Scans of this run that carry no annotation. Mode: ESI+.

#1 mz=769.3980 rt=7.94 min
m/e	int
695.3250	1.000
635.3043	0.403
769.3931	0.357
575.2818	0.243
567.2783	0.183
595.3105	0.162
681.3063	0.115
515.2623	0.105
69.0454	0.081
709.3781	0.063
621.2874	0.054
507.2567	0.047
535.2883	0.043
631.3515	0.038
691.3660	0.037
589.3370	0.035
269.0997	0.035
649.3563	0.034
751.3895	0.033
571.3239	0.030

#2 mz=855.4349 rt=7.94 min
m/e	int
681.3458	1.000
855.4347	0.299
621.3251	0.291
697.3259	0.152
781.3615	0.144
597.2522	0.133
561.3038	0.090
355.1362	0.082
667.3303	0.075
653.3148	0.066
583.2367	0.060
721.3410	0.052
683.2902	0.051
795.4150	0.050
637.3071	0.046
639.2973	0.040
537.2329	0.037

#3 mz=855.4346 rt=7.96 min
m/e	int
781.3616	1.000
681.3455	0.660
855.4345	0.484
721.3406	0.416
661.3196	0.219
621.3257	0.176
667.3302	0.108
601.2989	0.104
653.3149	0.102
697.3242	0.098
597.2519	0.087
795.4137	0.079
355.1368	0.071
683.2927	0.052
837.4251	0.051
583.2371	0.046
561.3011	0.045
735.3914	0.042
607.3130	0.041
717.3801	0.038
593.2910	0.037
639.2983	0.037
777.4003	0.036
541.2787	0.033
675.3724	0.030

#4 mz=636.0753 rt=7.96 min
m/e	int
498.9337	1.000
177.0886	0.726
223.1301	0.695
100.1126	0.428
253.1407	0.375
207.0994	0.339
193.1200	0.240
512.9509	0.233
179.1043	0.223
224.1328	0.184
163.0726	0.174
554.9943	0.124
516.3384	0.118
239.1254	0.111
254.1444	0.100
576.3303	0.098
178.0913	0.091
313.2344	0.089
208.1027	0.087
537.3078	0.073
370.2242	0.072
606.1447	0.072
180.1073	0.056
189.1244	0.051

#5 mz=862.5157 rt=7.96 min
m/e	int
499.3420	1.000
559.3634	0.813
481.3293	0.191
239.0915	0.149
601.3707	0.107
541.3530	0.107
117.0550	0.086
299.1117	0.083
407.2928	0.068
361.2754	0.048
287.2370	0.047
195.1011	0.047
339.2678	0.044
183.0656	0.041
147.0438	0.041
135.1169	0.039
121.0653	0.039
661.3911	0.037
105.0705	0.037
121.1020	0.035
281.7373	0.035
747.6813	0.033
149.1324	0.031
443.6578	0.031
324.7899	0.031

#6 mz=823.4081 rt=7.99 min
m/e	int
649.3196	1.000
749.3356	0.465
823.3992	0.332
589.2982	0.272
689.3143	0.245
629.2936	0.127
565.2267	0.122
635.3037	0.121
763.3921	0.118
665.3013	0.114
323.1111	0.106
621.2856	0.102
569.2733	0.091
529.2802	0.091
651.2646	0.061
551.2069	0.058
575.2806	0.058
607.2814	0.049
625.3361	0.048
685.3625	0.043
745.3792	0.043
805.3979	0.042
605.2765	0.035
561.2682	0.035
367.0999	0.034

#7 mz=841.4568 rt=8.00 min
m/e	int
767.3826	1.000
841.4528	0.909
739.3542	0.608
707.3574	0.234
679.3282	0.225
571.1993	0.195
499.1801	0.181
439.1576	0.146
647.3398	0.129
781.4367	0.123
457.1675	0.116
619.3190	0.107
667.3685	0.100
639.3317	0.098
397.1483	0.097
355.1344	0.093
527.1702	0.084
69.0457	0.084
583.2697	0.082
483.1850	0.077
669.3017	0.075
753.3713	0.066
455.1547	0.064
823.4537	0.064
399.1245	0.064
683.3271	0.063
599.2380	0.061
655.2948	0.059
543.2052	0.057
703.4082	0.055
357.1186	0.055
721.4113	0.052
513.1989	0.051
82.9328	0.048
413.1414	0.047
383.1316	0.046

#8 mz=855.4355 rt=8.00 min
m/e	int
753.3318	1.000
693.3110	0.424
855.4322	0.303
633.2878	0.215
69.0455	0.209
837.6886	0.077
795.4196	0.075
573.2653	0.071
639.3010	0.070
683.2833	0.043
767.3528	0.042
781.3796	0.041
579.2740	0.039
535.3785	0.037

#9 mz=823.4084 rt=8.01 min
m/e	int
749.3358	1.000
689.3153	0.557
735.3218	0.470
621.2867	0.469
629.2947	0.296
675.3038	0.216
635.3409	0.207
561.2667	0.185
615.2794	0.156
745.3800	0.117
569.2720	0.106
193.1196	0.106
649.3247	0.101
607.3037	0.095
763.4058	0.093
703.3784	0.091
643.3516	0.088
637.2748	0.080
583.3206	0.068
367.0956	0.067
551.2408	0.063
323.1110	0.062
805.3992	0.062
555.2585	0.060
177.0894	0.056
137.8683	0.051
501.2457	0.050
651.3268	0.050
535.8085	0.045
546.3143	0.045
125.8671	0.045
549.2551	0.043
579.2629	0.043
175.1479	0.042
259.2404	0.040
92.0671	0.038

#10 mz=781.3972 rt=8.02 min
m/e	int
607.3091	1.000
547.2883	0.301
781.3983	0.181
523.2165	0.120
623.2870	0.111
707.3248	0.086
487.2669	0.073
579.2781	0.062
281.0995	0.052
509.1998	0.051
609.2518	0.039
647.3041	0.038
643.3459	0.037
593.2947	0.036
565.2605	0.035
583.3226	0.034
721.3772	0.034
763.3879	0.033
703.3632	0.031
463.1931	0.030

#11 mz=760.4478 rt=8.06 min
m/e	int
425.3053	1.000
485.3266	0.556
165.0549	0.170
183.0654	0.104
407.2947	0.052
173.1328	0.050
287.2368	0.046
121.0652	0.034
245.2275	0.031

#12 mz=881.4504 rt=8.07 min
m/e	int
653.3141	1.000
793.3617	0.686
693.3457	0.433
639.2990	0.342
881.4506	0.233
593.2934	0.226
733.3397	0.185
355.1361	0.142
633.3253	0.114
821.4297	0.113
669.3069	0.111
673.3197	0.110
761.4102	0.084
701.3884	0.081
752.3607	0.081
784.3503	0.080
803.4222	0.079
579.2770	0.078
863.4413	0.077
533.2726	0.074
709.3361	0.072
697.3034	0.070
625.2844	0.063
569.2186	0.061
683.3791	0.060
655.2627	0.058
613.2996	0.057
555.2101	0.052
743.3945	0.051
641.3699	0.050
583.2362	0.049
623.3600	0.048
573.3049	0.040
611.2679	0.038
765.3707	0.032

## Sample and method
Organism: Betula papyrifera
Acquired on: Orbitrap Fusion
Setting: botanical garden, adult live plants
Material: stem
Study: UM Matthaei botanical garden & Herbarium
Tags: Plant peptides
